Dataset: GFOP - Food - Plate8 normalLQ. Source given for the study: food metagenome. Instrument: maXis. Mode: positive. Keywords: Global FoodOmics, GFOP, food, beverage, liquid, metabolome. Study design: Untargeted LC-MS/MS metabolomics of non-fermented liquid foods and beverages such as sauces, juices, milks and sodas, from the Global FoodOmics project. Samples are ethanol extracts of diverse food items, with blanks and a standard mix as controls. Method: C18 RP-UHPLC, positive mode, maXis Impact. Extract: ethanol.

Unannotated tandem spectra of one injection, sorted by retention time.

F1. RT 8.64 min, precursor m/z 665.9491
111.0469 / 4%
133.0892 / 8%
177.1185 / 7%
184.0804 / 5%
188.1087 / 4%
309.2885 / 100%
310.2912 / 21%
365.1167 / 13%
621.9946 / 5%
622.0485 / 28%
623.0491 / 6%

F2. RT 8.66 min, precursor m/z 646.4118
177.1175 / 2%
309.2897 / 43%
310.2920 / 7%
311.2992 / 3%
365.1185 / 5%
393.2174 / 2%
479.2606 / 1%
523.2993 / 2%
646.4122 / 100%

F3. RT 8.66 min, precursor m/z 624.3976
309.2888 / 10%
478.0058 / 4%
540.0245 / 10%
558.0334 / 4%
622.0500 / 100%
624.3975 / 23%

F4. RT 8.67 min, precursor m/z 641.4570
89.0620 / 6%
99.0490 / 7%
133.0887 / 6%
177.1202 / 8%
265.2600 / 5%
309.2886 / 100%
310.2921 / 21%
311.2918 / 4%
349.2005 / 5%
365.1182 / 16%

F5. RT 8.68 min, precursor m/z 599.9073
89.0628 / 6%
133.0900 / 7%
265.2583 / 3%
309.2897 / 100%
310.2932 / 19%
365.1197 / 6%
479.2627 / 3%

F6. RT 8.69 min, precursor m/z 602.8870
89.0636 / 2%
133.0899 / 2%
265.2619 / 3%
305.1682 / 2%
309.2893 / 55%
310.2911 / 15%
311.2950 / 2%
365.1155 / 6%
602.8871 / 100%

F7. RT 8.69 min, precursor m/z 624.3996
309.2887 / 4%
478.0061 / 4%
540.0227 / 10%
558.0354 / 3%
622.0499 / 100%
624.3990 / 6%

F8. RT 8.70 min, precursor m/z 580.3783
89.0635 / 1%
99.0468 / 1%
133.0916 / 2%
309.2894 / 32%
310.2939 / 8%
311.2961 / 1%
435.2348 / 1%
577.3674 / 1%
580.3701 / 100%

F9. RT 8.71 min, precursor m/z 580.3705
309.2903 / 39%
310.2917 / 8%
311.2950 / 1%
580.3704 / 100%

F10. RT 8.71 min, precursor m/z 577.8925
99.0463 / 3%
133.0885 / 9%
265.2598 / 4%
309.2890 / 100%
310.2929 / 26%

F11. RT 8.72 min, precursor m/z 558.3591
89.0621 / 2%
133.0893 / 1%
309.2888 / 35%
310.2937 / 8%
311.2915 / 1%
555.3471 / 1%
558.3564 / 100%

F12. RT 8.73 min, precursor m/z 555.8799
133.0887 / 5%
265.2622 / 4%
309.2892 / 100%
310.2923 / 23%
311.2950 / 3%

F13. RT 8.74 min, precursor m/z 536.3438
89.0622 / 2%
95.0880 / 2%
133.0921 / 2%
195.0936 / 4%
265.2561 / 2%
309.2895 / 46%
310.2926 / 10%
365.1169 / 2%
536.3424 / 100%

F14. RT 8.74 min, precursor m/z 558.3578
89.0627 / 3%
99.0475 / 2%
133.0883 / 2%
135.1200 / 3%
309.2888 / 54%
310.2923 / 10%
365.1132 / 2%
556.6091 / 2%
558.3560 / 100%

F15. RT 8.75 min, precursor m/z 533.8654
89.0619 / 3%
99.0478 / 3%
133.0892 / 5%
195.0945 / 4%
265.2605 / 3%
309.2894 / 100%
310.2929 / 22%
311.2959 / 3%
349.1922 / 3%
365.1235 / 4%

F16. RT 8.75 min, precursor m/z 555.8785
89.0649 / 5%
109.1026 / 4%
133.0896 / 5%
177.1184 / 3%
309.2896 / 100%
310.2926 / 23%

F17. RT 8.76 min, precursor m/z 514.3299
95.0874 / 2%
99.0472 / 2%
121.1054 / 2%
133.0894 / 3%
265.2606 / 3%
279.0504 / 2%
303.1514 / 2%
309.2891 / 56%
310.2913 / 12%
511.3158 / 3%
511.8223 / 2%
514.3287 / 100%

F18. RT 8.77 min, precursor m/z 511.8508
89.0631 / 6%
99.0467 / 5%
133.0923 / 4%
135.1213 / 3%
265.2594 / 4%
287.1559 / 4%
309.2267 / 4%
309.2883 / 100%
310.2937 / 23%
311.2964 / 4%
508.5981 / 19%
509.6013 / 14%

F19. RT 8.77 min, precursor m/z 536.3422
89.0633 / 8%
102.0702 / 3%
133.0893 / 7%
144.0800 / 4%
195.0919 / 5%
265.2621 / 4%
309.2897 / 100%
310.2918 / 20%
311.2971 / 4%
365.1157 / 7%
536.3415 / 15%

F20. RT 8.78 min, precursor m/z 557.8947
89.0624 / 5%
133.0885 / 5%
144.0819 / 4%
177.1166 / 4%
309.2896 / 100%
310.2925 / 18%
311.2996 / 4%
365.1185 / 3%
393.2231 / 3%

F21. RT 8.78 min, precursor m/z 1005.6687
133.0892 / 3%
177.1185 / 3%
306.2882 / 1%
309.2450 / 2%
309.2897 / 31%
310.2925 / 13%
311.2976 / 2%
353.3179 / 2%
365.1184 / 6%
366.1215 / 2%
599.5201 / 1%
1001.7253 / 2%
1002.7160 / 2%
1005.6694 / 100%

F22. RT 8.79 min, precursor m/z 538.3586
89.0617 / 2%
133.0880 / 2%
135.1203 / 2%
177.1166 / 2%
195.0934 / 4%
309.2888 / 49%
310.2921 / 13%
311.2954 / 2%
349.1939 / 2%
365.1182 / 4%
393.2235 / 2%
536.3331 / 2%
536.6299 / 3%
538.3581 / 100%

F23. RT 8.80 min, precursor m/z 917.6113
89.0634 / 1%
133.0881 / 1%
309.2890 / 6%
310.2923 / 5%
311.2953 / 1%
365.1176 / 1%
913.6564 / 1%
914.6559 / 1%
917.6125 / 100%

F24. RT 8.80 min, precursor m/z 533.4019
89.0627 / 6%
95.0887 / 4%
121.1060 / 6%
133.0874 / 6%
144.0808 / 3%
177.1173 / 5%
265.2590 / 3%
309.2883 / 100%
310.2930 / 18%
349.1941 / 5%
365.1150 / 9%

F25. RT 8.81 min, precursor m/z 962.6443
89.0621 / 7%
131.0749 / 3%
133.0881 / 12%
177.1165 / 7%
309.2894 / 100%
310.2937 / 26%
311.2949 / 3%
335.3072 / 4%
365.1170 / 12%
944.6838 / 4%
960.7141 / 17%
962.6440 / 47%

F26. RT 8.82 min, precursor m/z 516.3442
95.0873 / 2%
107.0885 / 2%
121.1036 / 2%
135.1203 / 3%
144.0816 / 2%
177.1161 / 1%
305.1666 / 2%
309.2887 / 48%
310.2930 / 13%
393.2230 / 2%
437.2458 / 3%
514.3298 / 3%
516.3440 / 100%

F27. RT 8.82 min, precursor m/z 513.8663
89.0619 / 9%
109.1041 / 4%
121.1011 / 3%
133.0882 / 6%
144.0827 / 5%
149.1350 / 4%
247.2520 / 5%
265.2636 / 3%
309.2884 / 100%
310.2929 / 33%
437.2473 / 5%

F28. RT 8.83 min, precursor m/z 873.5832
133.0899 / 1%
184.0801 / 1%
309.2888 / 5%
310.2927 / 4%
311.2895 / 1%
365.1193 / 1%
873.5839 / 100%

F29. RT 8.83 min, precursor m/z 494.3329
121.1032 / 2%
133.0902 / 2%
135.1226 / 2%
149.1377 / 2%
151.1542 / 2%
265.2622 / 2%
309.2890 / 43%
310.2927 / 11%
349.1939 / 2%
365.1213 / 5%
393.2209 / 3%
491.3200 / 5%
491.8243 / 3%
494.3297 / 100%

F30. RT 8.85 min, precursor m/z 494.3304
109.1043 / 6%
121.1045 / 5%
242.2953 / 6%
305.1662 / 5%
309.2885 / 46%
310.2921 / 12%
365.1188 / 10%
494.3306 / 100%

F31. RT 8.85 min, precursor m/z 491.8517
309.2889 / 100%
310.2907 / 21%
365.1161 / 18%
489.3116 / 9%

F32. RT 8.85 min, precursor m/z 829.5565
184.0791 / 10%
309.2888 / 6%
310.2894 / 3%
311.2953 / 1%
365.1172 / 7%
367.1260 / 1%
746.9993 / 1%
829.5549 / 100%

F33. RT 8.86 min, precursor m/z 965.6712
133.0914 / 3%
309.2890 / 18%
310.2928 / 16%
311.2940 / 2%
365.1154 / 13%
823.7065 / 2%
829.5528 / 3%
961.6387 / 18%
961.7183 / 4%
962.6422 / 14%
963.6462 / 7%
965.6719 / 100%

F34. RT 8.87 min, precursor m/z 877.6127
133.0898 / 1%
177.1151 / 1%
309.2887 / 9%
310.2917 / 9%
311.2954 / 1%
365.1162 / 1%
873.6647 / 1%
874.5932 / 1%
874.6696 / 1%
877.6145 / 100%

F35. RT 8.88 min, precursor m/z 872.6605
89.0617 / 4%
133.0897 / 10%
177.1169 / 6%
309.2882 / 100%
310.2922 / 21%
353.3168 / 4%
855.6306 / 4%
872.6592 / 13%

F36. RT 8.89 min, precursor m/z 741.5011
306.2846 / 1%
309.2882 / 2%
365.1169 / 5%
599.5168 / 1%
603.5637 / 2%
741.5001 / 100%

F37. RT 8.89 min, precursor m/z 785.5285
133.0905 / 6%
184.0790 / 100%
185.0809 / 3%
309.2887 / 58%
310.2921 / 10%
365.1158 / 9%
785.5289 / 26%

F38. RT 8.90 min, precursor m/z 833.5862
133.0897 / 1%
184.0794 / 1%
309.2883 / 8%
310.2923 / 8%
311.2946 / 2%
365.1162 / 1%
830.5508 / 1%
830.6353 / 1%
833.5877 / 100%

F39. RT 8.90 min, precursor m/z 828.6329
89.0624 / 3%
133.0892 / 9%
177.1169 / 4%
309.2884 / 100%
310.2917 / 23%
353.3160 / 3%
828.6312 / 10%

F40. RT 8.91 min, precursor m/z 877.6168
133.0883 / 4%
309.2871 / 11%
310.2910 / 14%
311.2956 / 4%
365.1172 / 29%
497.0069 / 2%
823.7008 / 3%
873.5845 / 20%
874.5874 / 44%
875.5959 / 13%
877.6167 / 100%

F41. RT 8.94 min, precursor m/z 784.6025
133.0883 / 8%
184.0795 / 29%
309.2883 / 100%
310.2925 / 21%
784.6015 / 5%

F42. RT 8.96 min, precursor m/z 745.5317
184.0783 / 1%
309.2873 / 3%
310.2920 / 4%
311.2933 / 1%
312.2875 / 1%
365.1183 / 1%
603.5475 / 1%
605.5732 / 1%
742.5016 / 1%
745.5312 / 100%

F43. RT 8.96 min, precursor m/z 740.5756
133.0888 / 5%
309.2877 / 100%
310.2921 / 28%
311.2925 / 4%
365.1168 / 12%
723.5479 / 4%
740.5728 / 4%

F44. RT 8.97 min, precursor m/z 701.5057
145.0527 / 1%
163.0638 / 1%
309.2895 / 3%
310.2910 / 3%
311.2964 / 1%
365.1174 / 7%
701.5026 / 100%

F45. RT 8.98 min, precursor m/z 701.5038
145.0536 / 1%
163.0624 / 2%
184.0782 / 1%
309.2884 / 3%
310.2883 / 4%
311.2932 / 2%
325.1212 / 1%
365.0435 / 1%
365.1178 / 14%
698.4796 / 2%
699.4406 / 1%
699.4908 / 1%
701.5027 / 100%

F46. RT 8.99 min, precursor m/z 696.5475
89.0628 / 3%
133.0892 / 3%
177.1155 / 3%
309.2891 / 100%
310.2925 / 22%
365.1195 / 6%

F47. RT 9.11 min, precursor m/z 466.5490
155.0126 / 3%
341.3115 / 4%
466.5476 / 100%

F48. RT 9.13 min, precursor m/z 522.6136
184.0783 / 2%
270.3279 / 3%
365.1164 / 2%
520.5961 / 4%
522.6133 / 100%

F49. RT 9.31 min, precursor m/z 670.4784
117.0924 / 3%
184.0788 / 9%
214.2544 / 4%
365.1161 / 18%
389.2587 / 3%
505.3496 / 3%
506.3535 / 3%
575.5266 / 5%
622.0446 / 12%
670.4733 / 100%

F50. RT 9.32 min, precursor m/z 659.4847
99.0810 / 5%
117.0944 / 5%
175.1400 / 4%
184.0776 / 100%
185.0807 / 5%
200.2414 / 11%
365.1178 / 16%
389.2603 / 5%
447.3142 / 5%
505.3484 / 5%

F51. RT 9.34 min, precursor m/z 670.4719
184.0759 / 7%
365.1133 / 25%
505.3458 / 6%
575.5171 / 13%
576.5156 / 6%
622.0462 / 25%
623.0565 / 5%
670.4722 / 100%

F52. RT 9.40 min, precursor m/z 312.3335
88.0775 / 10%
312.3340 / 100%

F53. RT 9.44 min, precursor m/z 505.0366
185.0430 / 7%
203.0578 / 8%
365.1131 / 100%
366.1197 / 9%

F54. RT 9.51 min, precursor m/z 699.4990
145.0540 / 7%
157.1074 / 5%
163.0625 / 8%
184.0775 / 15%
365.1135 / 25%
447.3007 / 5%
599.5203 / 6%
601.5331 / 7%
699.4924 / 100%

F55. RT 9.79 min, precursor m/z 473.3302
249.0730 / 24%
250.0747 / 6%
305.1367 / 40%
306.1401 / 12%
361.1483 / 3%
361.2013 / 100%
362.2048 / 30%
417.2661 / 20%
418.2658 / 7%
471.3785 / 4%

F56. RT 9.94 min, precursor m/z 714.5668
233.2303 / 5%
245.2293 / 4%
250.2581 / 11%
262.2578 / 100%
263.2607 / 23%
272.2637 / 7%
280.2693 / 15%
504.4865 / 6%
516.4888 / 22%
517.4929 / 10%
518.5004 / 8%
534.4997 / 20%
535.5010 / 7%
696.5570 / 7%

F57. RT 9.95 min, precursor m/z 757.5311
184.0765 / 100%
185.0735 / 3%
365.1095 / 9%
757.5365 / 22%

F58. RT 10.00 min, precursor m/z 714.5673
245.2358 / 6%
250.2597 / 12%
262.2587 / 100%
263.2604 / 16%
280.2690 / 12%
365.1129 / 10%
516.4855 / 19%
517.4903 / 8%
534.5005 / 16%
535.5012 / 8%
571.4824 / 31%
572.4877 / 14%
575.5203 / 7%
696.5611 / 7%

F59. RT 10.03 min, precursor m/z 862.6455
252.2749 / 9%
256.2703 / 4%
264.2735 / 100%
265.2772 / 23%
282.2834 / 14%
365.1118 / 11%
490.5143 / 3%
502.5082 / 15%
503.5109 / 6%
520.5193 / 87%
521.5227 / 27%
522.5236 / 6%
844.6301 / 14%
845.6337 / 8%

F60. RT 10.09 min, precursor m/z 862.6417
252.2729 / 8%
264.2731 / 100%
265.2771 / 20%
282.2843 / 17%
283.2877 / 4%
490.5090 / 5%
502.5092 / 15%
503.5117 / 6%
504.5221 / 3%
520.5196 / 82%
521.5225 / 32%
522.5255 / 5%
844.6324 / 16%
845.6323 / 8%

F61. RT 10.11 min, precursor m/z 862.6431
236.2431 / 4%
252.2732 / 8%
264.2731 / 100%
265.2763 / 20%
282.2843 / 17%
283.2873 / 3%
490.5081 / 5%
502.5085 / 15%
503.5097 / 6%
520.5192 / 75%
521.5213 / 27%
522.5244 / 5%
844.6307 / 15%
845.6358 / 7%

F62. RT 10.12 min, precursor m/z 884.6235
184.0773 / 6%
363.0950 / 3%
365.1120 / 29%
366.1154 / 4%
882.7820 / 4%
884.6229 / 100%

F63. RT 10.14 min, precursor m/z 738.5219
109.1045 / 4%
121.1034 / 3%
261.2247 / 3%
304.2645 / 4%
306.2832 / 3%
337.2768 / 5%
365.1089 / 7%
597.5004 / 100%
598.5028 / 46%
599.5023 / 11%

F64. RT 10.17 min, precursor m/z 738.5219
121.1032 / 5%
149.1372 / 3%
261.2295 / 3%
263.2400 / 5%
304.2670 / 5%
306.2839 / 4%
335.2670 / 5%
337.2819 / 4%
365.1147 / 12%
597.4988 / 100%
598.5027 / 45%
599.5161 / 14%

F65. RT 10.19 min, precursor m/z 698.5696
125.0024 / 6%
163.0626 / 5%
184.0760 / 100%
262.2577 / 66%
263.2621 / 12%
280.2681 / 9%
365.1110 / 51%
366.1145 / 8%
500.4871 / 6%
514.4567 / 6%
518.5005 / 8%
575.5165 / 6%
599.5167 / 10%
680.5650 / 6%

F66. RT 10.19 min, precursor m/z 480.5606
200.2390 / 4%
271.9997 / 5%
365.1115 / 12%
480.5596 / 100%

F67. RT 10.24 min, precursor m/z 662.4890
135.1180 / 4%
183.1780 / 8%
184.0756 / 27%
339.2871 / 3%
365.1065 / 5%
521.4651 / 100%
522.4702 / 37%
523.4659 / 6%

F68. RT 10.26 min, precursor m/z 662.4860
95.0861 / 4%
109.1021 / 3%
111.1199 / 3%
135.1171 / 4%
183.1794 / 4%
184.0747 / 16%
211.2111 / 4%
237.2267 / 4%
257.2167 / 3%
365.1137 / 8%
521.4662 / 100%
522.4679 / 34%
523.4725 / 8%
622.0392 / 4%

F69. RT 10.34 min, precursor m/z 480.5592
200.2525 / 4%
365.1122 / 13%
480.5599 / 100%

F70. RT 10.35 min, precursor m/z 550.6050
203.0536 / 2%
212.2426 / 7%
213.2347 / 3%
298.3147 / 10%
365.1118 / 12%
366.4198 / 3%
550.6029 / 100%

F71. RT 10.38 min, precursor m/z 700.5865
184.0756 / 32%
252.2711 / 11%
264.2721 / 100%
265.2755 / 22%
282.2828 / 14%
283.2904 / 4%
365.1117 / 23%
366.1180 / 4%
502.5087 / 7%
503.5100 / 4%
520.5169 / 19%
521.5219 / 9%
682.5740 / 11%
683.5795 / 6%

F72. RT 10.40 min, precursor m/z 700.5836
163.0617 / 7%
184.0763 / 85%
185.0793 / 7%
200.2411 / 6%
252.2717 / 14%
264.2727 / 100%
265.2743 / 20%
282.2821 / 13%
365.1127 / 51%
366.1147 / 9%
502.5041 / 7%
520.5184 / 14%
521.5173 / 10%
599.5107 / 7%

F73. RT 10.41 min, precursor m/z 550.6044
212.2382 / 6%
296.3315 / 3%
298.3163 / 10%
365.1137 / 11%
548.6017 / 3%
550.6035 / 100%

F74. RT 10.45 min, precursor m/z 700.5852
184.0751 / 5%
252.2722 / 10%
264.2726 / 100%
265.2755 / 20%
282.2835 / 15%
365.1123 / 3%
502.5066 / 6%
520.5182 / 15%
521.5220 / 6%
682.5743 / 8%
683.5767 / 4%

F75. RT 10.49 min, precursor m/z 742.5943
233.2309 / 5%
245.2294 / 4%
250.2566 / 11%
262.2574 / 100%
263.2593 / 22%
280.2682 / 13%
300.2950 / 7%
532.5174 / 7%
544.5162 / 28%
545.5211 / 10%
546.5303 / 7%
562.5293 / 19%
563.5341 / 7%
724.5854 / 8%

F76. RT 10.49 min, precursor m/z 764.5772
184.0757 / 3%
200.2413 / 1%
365.1113 / 13%
366.1152 / 2%
423.0622 / 2%
623.5122 / 8%
624.5204 / 4%
764.5762 / 100%

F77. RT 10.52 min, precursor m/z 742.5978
233.2254 / 7%
250.2572 / 13%
262.2571 / 100%
263.2572 / 17%
280.2664 / 12%
365.1107 / 25%
532.5140 / 9%
544.5195 / 30%
545.5259 / 15%
546.5300 / 15%
562.5288 / 30%
563.5322 / 8%
724.5848 / 7%
725.5884 / 9%

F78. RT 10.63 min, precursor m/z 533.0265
185.0437 / 5%
195.0898 / 6%
200.2389 / 3%
203.0550 / 13%
365.1113 / 100%
366.1130 / 14%
531.3893 / 4%

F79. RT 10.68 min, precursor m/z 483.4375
144.0822 / 100%
145.0861 / 13%
161.1093 / 4%
340.3620 / 4%
466.4092 / 5%
480.5600 / 15%
481.5604 / 7%

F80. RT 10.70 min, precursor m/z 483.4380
144.0820 / 100%
145.0853 / 14%
200.2398 / 6%
214.2526 / 5%
365.1145 / 9%
480.4901 / 6%
480.5579 / 67%
481.5598 / 46%

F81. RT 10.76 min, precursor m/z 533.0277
185.0454 / 6%
195.0911 / 9%
200.2398 / 4%
203.0533 / 15%
352.3617 / 5%
365.1098 / 100%
366.1135 / 18%
367.1190 / 5%

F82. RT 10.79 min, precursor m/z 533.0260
185.0436 / 3%
195.0895 / 11%
200.2388 / 4%
203.0554 / 7%
365.1107 / 100%
366.1131 / 14%

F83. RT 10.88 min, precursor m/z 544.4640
200.2388 / 100%
201.2446 / 15%
365.1122 / 9%
437.3843 / 6%

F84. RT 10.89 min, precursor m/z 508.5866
203.0569 / 2%
240.2712 / 5%
268.3029 / 2%
365.1018 / 2%
366.1176 / 2%
505.3298 / 2%
508.5898 / 100%

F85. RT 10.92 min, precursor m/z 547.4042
200.2409 / 82%
201.2385 / 17%
212.2357 / 16%
214.2558 / 16%
297.2130 / 14%
298.3130 / 30%
365.1111 / 92%
437.3639 / 19%
459.3535 / 14%
494.0133 / 18%
545.4108 / 20%
547.4034 / 100%

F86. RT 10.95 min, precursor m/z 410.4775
200.2402 / 5%
228.2718 / 5%
410.4794 / 100%

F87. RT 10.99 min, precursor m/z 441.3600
200.2402 / 6%
365.1071 / 5%
441.3620 / 100%

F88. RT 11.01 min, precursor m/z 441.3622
200.2446 / 7%
441.3620 / 100%

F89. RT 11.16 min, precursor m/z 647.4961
211.2068 / 7%
214.2601 / 5%
293.2150 / 18%
294.2156 / 4%
321.2442 / 6%
327.2654 / 6%
355.2896 / 13%
356.2948 / 4%
365.1073 / 12%
419.2773 / 9%
531.4162 / 4%
559.4451 / 18%
560.4471 / 8%
647.4981 / 100%

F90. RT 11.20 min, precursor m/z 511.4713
144.0821 / 100%
145.0856 / 12%
161.1086 / 3%
254.2496 / 4%
282.2812 / 4%
494.4375 / 4%
508.5900 / 28%
509.5911 / 17%

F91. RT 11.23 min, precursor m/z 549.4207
200.2394 / 22%
299.2281 / 18%
321.2144 / 11%
327.2628 / 5%
365.1107 / 22%
366.1056 / 6%
411.3492 / 26%
433.3357 / 8%
549.4221 / 100%
